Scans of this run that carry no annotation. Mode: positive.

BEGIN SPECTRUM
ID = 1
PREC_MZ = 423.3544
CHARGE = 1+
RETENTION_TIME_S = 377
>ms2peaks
(85.0834 624)
(86.0868 1000)
(100.1023 697)
(101.1058 753)
(128.1247 676)
(156.1470 713)
(301.2753 630)
(319.2862 797)
(333.3015 728)
(351.3122 807)
END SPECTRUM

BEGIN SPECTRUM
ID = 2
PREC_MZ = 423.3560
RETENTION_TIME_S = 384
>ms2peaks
(101.1058 587)
(156.1473 753)
(157.1503 1000)
(182.1534 850)
(183.1563 781)
(200.1645 758)
(201.1678 972)
(233.1943 634)
(319.2845 674)
(337.2939 625)
END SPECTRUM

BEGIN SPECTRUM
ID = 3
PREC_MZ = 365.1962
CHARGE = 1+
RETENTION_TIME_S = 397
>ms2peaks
(145.1012 617)
(157.1015 610)
(241.1229 556)
(301.1439 592)
(301.1805 681)
(329.1751 991)
(347.1490 907)
(347.1868 1000)
(348.1881 597)
(365.1990 885)
END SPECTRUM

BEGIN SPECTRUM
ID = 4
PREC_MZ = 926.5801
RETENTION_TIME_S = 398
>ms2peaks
(85.0834 488)
(86.0868 624)
(100.1024 503)
(101.1057 507)
(385.2361 553)
(386.2393 692)
(402.2433 473)
(403.2466 926)
(404.2499 1000)
(405.2530 662)
END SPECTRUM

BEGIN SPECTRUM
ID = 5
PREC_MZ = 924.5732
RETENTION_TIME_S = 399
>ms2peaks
(85.0835 632)
(86.0868 631)
(100.1024 585)
(115.1213 533)
(384.2326 622)
(385.2361 765)
(386.2391 545)
(402.2430 936)
(403.2466 1000)
(404.2498 794)
END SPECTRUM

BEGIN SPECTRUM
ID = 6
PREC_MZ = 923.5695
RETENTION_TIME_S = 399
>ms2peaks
(85.0835 589)
(86.0868 556)
(100.1024 544)
(115.1214 472)
(384.2328 598)
(385.2365 600)
(401.2399 756)
(402.2433 1000)
(403.2466 848)
(404.2500 570)
END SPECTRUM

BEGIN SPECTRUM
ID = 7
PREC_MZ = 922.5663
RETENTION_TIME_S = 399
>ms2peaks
(85.0835 710)
(86.0868 488)
(100.1024 557)
(285.2615 479)
(286.2656 513)
(383.2290 604)
(384.2313 735)
(401.2398 972)
(402.2431 1000)
(403.2460 856)
END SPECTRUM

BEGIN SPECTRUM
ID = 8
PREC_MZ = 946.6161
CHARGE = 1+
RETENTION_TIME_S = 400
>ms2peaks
(86.0868 385)
(101.1058 311)
(116.1248 312)
(289.2752 355)
(386.2390 359)
(387.2422 535)
(388.2462 469)
(404.2500 589)
(405.2535 1000)
(406.2564 780)
END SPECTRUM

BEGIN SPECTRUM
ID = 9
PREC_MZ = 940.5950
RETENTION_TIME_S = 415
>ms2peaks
(85.0835 417)
(86.0868 438)
(100.1024 436)
(383.2293 390)
(384.2324 577)
(385.2361 594)
(401.2395 740)
(402.2431 1000)
(403.2465 901)
(404.2496 533)
END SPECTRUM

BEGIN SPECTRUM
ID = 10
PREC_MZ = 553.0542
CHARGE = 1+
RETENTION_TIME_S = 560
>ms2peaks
(182.1539 583)
(183.1569 200)
(200.1644 309)
(201.1402 221)
(202.1459 229)
(226.1712 452)
(244.1818 1000)
(245.1895 316)
(262.1924 322)
(390.1047 512)
END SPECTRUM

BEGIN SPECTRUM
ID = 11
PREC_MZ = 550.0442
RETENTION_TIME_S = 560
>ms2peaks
(179.1440 318)
(180.1472 368)
(197.1544 171)
(198.1577 194)
(199.1345 212)
(223.1612 463)
(241.1718 1000)
(242.1796 331)
(259.1824 343)
(387.0948 559)
END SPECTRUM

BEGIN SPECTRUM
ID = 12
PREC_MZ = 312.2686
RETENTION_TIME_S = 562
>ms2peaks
(149.0233 52)
(153.0546 43)
(154.0580 40)
(209.1172 294)
(210.1206 680)
(237.1122 197)
(238.1155 612)
(256.1261 122)
(294.1781 65)
(312.2683 1000)
END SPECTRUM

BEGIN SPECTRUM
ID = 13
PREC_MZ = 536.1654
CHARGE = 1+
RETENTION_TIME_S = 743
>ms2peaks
(91.0574 124)
(149.0450 213)
(167.0555 288)
(239.0951 85)
(281.0511 145)
(283.0306 61)
(299.0619 1000)
(344.9767 171)
(359.0287 90)
(415.0369 139)
END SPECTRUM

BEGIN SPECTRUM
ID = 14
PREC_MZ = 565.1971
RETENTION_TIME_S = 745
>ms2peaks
(281.2954 299)
(282.2794 1000)
(299.3058 211)
(309.3266 294)
(310.3107 992)
(327.3374 209)
END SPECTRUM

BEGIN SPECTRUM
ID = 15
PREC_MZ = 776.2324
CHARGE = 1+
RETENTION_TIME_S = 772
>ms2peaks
(91.0574 710)
(167.0556 231)
(223.0638 339)
(225.0431 254)
(285.0098 488)
(299.0620 836)
(355.0702 1000)
(359.0287 643)
(371.1016 334)
(429.0891 288)
END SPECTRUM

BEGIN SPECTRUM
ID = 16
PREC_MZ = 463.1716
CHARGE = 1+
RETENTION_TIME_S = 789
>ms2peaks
(248.9001 83)
(254.9779 141)
(268.9933 87)
(383.0982 434)
(397.1140 350)
(417.1388 224)
(422.1464 95)
(435.1506 286)
(440.1557 1000)
(458.1666 275)
END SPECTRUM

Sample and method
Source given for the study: environmental samples
Mass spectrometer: Q Exactive
Study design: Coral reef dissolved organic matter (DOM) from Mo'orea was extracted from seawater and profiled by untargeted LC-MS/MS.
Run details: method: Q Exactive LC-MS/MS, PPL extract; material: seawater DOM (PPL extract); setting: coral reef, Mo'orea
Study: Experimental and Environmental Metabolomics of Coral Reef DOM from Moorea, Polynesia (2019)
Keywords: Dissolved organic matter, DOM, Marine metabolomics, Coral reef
